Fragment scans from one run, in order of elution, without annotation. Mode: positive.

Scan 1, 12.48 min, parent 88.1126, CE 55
61.029;41
70.066;6
72.045;14
88.113;100

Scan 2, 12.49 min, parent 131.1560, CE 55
88.113;100
89.116;9

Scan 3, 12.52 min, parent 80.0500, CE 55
53.039;3
63.999;1
80.050;100

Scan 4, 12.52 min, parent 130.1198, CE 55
86.097;4
88.113;100
89.116;4

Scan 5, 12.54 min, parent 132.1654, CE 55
87.100;3
88.113;60
89.116;100
90.119;5
132.166;12

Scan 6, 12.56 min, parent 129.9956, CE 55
86.097;4
88.113;100
89.116;3

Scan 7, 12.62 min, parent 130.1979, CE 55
86.097;5
88.113;100
89.116;4

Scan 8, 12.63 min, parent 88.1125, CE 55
53.003;2
61.029;34
70.066;4
72.045;13
88.113;100

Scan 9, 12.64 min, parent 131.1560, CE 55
88.113;100
89.116;12

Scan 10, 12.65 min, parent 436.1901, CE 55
178.078;41
179.085;100
180.089;9

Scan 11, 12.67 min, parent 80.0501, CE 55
53.039;3
63.999;1
80.050;100

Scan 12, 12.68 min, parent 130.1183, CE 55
86.097;3
88.113;100
89.116;4

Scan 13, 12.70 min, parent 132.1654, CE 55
87.100;3
88.113;55
89.116;100
90.119;6
132.166;10

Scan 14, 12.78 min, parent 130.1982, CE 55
88.113;100

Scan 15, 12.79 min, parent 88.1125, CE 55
53.003;1
61.029;33
64.918;1
66.919;1
70.066;3
72.045;18
88.113;100

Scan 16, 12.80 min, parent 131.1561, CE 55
88.113;100
89.116;15

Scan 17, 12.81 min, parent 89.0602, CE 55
53.003;4
61.029;100
70.066;2
72.045;33
72.081;4
72.938;12
87.005;13
89.060;3

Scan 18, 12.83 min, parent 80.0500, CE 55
53.039;3
63.999;1
80.050;100

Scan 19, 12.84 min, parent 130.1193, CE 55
86.097;5
88.113;100
89.116;5

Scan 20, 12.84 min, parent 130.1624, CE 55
86.097;3
88.113;100
89.116;4
130.159;72

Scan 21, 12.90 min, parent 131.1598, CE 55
86.097;4
88.113;100
89.116;12
131.162;13

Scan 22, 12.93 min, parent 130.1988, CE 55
86.097;4
88.113;100
89.116;4

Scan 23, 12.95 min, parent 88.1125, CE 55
53.003;3
61.029;34
70.066;3
72.045;14
88.113;100

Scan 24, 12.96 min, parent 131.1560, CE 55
86.097;3
88.113;100
89.116;13

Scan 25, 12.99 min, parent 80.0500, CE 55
53.039;3
63.999;1
80.050;100

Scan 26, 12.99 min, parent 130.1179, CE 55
86.097;4
88.113;100
89.116;4

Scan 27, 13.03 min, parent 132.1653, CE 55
53.003;2
86.097;2
87.100;4
88.113;59
89.116;100
90.119;6
132.166;11

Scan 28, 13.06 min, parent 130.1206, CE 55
86.097;3
88.113;100
89.116;4

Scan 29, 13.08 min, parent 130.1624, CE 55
86.097;3
88.113;100
130.159;70

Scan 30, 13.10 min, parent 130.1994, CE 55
86.097;3
88.113;100
89.116;4

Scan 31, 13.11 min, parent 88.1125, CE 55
53.003;2
61.029;29
70.066;5
70.885;1
72.045;12
88.113;100

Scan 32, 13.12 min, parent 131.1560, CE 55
86.097;2
88.113;100
89.116;12

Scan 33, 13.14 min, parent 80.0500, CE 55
53.039;3
63.999;1
80.050;100

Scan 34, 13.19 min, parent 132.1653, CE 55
86.097;2
87.100;3
88.113;55
89.116;100
90.119;5
132.166;10

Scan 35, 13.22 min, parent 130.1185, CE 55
86.097;3
88.113;100
89.116;3

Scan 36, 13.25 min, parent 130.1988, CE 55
86.097;4
88.113;100
89.116;5

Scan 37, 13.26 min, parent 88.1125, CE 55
53.003;5
61.029;23
66.033;1
70.066;5
72.045;13
88.112;100

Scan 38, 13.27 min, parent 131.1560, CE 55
88.113;100
89.116;12

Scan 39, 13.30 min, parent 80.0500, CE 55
53.039;3
63.999;1
80.050;100

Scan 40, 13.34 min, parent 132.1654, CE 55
86.097;3
87.100;3
88.113;61
89.116;100
90.119;6
132.166;11

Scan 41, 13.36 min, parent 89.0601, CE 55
61.029;100
70.066;4
72.045;63
72.081;5
72.938;5
87.004;5

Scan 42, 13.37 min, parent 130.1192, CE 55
86.097;3
88.113;100
89.116;4

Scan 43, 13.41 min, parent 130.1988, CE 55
86.097;3
88.113;100
89.116;4

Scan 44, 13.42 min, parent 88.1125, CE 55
53.003;1
57.035;1
61.029;30
70.066;3
72.045;13
80.049;1
88.113;100

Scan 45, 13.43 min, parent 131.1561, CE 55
88.113;100
89.115;11

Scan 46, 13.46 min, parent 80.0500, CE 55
53.039;4
63.999;1
80.050;100

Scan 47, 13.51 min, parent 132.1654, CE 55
86.097;2
87.100;4
88.113;63
89.116;100
90.119;6
132.166;12

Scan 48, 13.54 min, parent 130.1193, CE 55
86.097;4
88.113;100
89.116;3

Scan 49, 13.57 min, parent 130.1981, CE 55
86.097;3
88.113;100
89.116;5

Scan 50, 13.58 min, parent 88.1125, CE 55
53.003;2
61.029;29
70.066;5
71.050;1
72.045;12
78.981;1
88.113;100

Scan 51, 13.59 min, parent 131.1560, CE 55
86.097;4
88.113;100
89.116;13

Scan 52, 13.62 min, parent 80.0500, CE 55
53.039;4
63.999;1
80.050;100

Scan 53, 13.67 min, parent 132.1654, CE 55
53.003;2
87.100;3
88.113;59
89.116;100
90.119;5
132.166;11

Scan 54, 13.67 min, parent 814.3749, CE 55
72.081;9
84.081;2
98.060;2
115.078;4
155.118;2
157.124;5
178.077;44
179.085;100
180.089;17

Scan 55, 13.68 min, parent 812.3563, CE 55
72.081;8
74.024;2
84.081;3
98.060;3
102.055;2
112.112;2
113.071;6
155.118;7
178.077;49
179.085;100
180.089;6

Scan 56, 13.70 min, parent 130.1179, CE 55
86.097;3
88.113;100
89.116;4

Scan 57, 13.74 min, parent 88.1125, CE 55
53.003;1
61.029;27
70.066;3
72.045;16
78.876;1
88.113;100

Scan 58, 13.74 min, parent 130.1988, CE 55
86.097;2
88.113;100

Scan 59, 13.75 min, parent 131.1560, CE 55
55.981;2
83.001;2
86.097;2
88.113;100
89.116;13

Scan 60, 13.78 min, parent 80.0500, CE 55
53.039;3
63.999;1
80.050;100

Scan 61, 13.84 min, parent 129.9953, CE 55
86.097;3
88.113;100

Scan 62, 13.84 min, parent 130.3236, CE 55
86.097;4
88.113;100
89.116;6

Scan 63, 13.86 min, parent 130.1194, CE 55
86.097;3
88.113;100
89.116;3

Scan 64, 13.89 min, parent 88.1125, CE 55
53.003;2
55.969;1
61.029;24
70.066;1
72.045;15
88.113;100

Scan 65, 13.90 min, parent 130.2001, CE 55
86.097;4
88.113;100
89.116;4

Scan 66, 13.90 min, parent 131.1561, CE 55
88.113;100
89.116;14

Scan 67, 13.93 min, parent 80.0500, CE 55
53.039;3
63.999;1
80.050;100

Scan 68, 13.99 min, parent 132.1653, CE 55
86.097;2
87.100;4
88.113;56
89.116;100
90.119;5
132.166;11

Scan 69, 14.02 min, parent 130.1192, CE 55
88.113;100
89.116;4

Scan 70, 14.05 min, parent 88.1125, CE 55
53.003;2
61.029;25
70.066;3
72.045;17
88.113;100

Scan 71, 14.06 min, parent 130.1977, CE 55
88.113;100
89.116;4

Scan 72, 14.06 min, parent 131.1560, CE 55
86.097;3
88.113;100
89.116;13

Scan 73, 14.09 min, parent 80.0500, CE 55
53.039;4
63.999;1
80.050;100

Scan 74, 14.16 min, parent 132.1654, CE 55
86.097;2
87.100;4
88.113;60
89.116;100
90.119;6
132.166;11

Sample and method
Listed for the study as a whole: Human (Intestinal bacteria), Mouse (Intestinal bacteria), Bacteroides (B.fragilis and B.thetaiotaomicron)
Instrument: Thermo Q-Exactive HF
Method: Fmoc-derivatization-LC-HRMS
Material: microbial cells
Time: 24 h
Treatment: 13C-labelled inulin tracer
This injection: sample source: Human feces
Study: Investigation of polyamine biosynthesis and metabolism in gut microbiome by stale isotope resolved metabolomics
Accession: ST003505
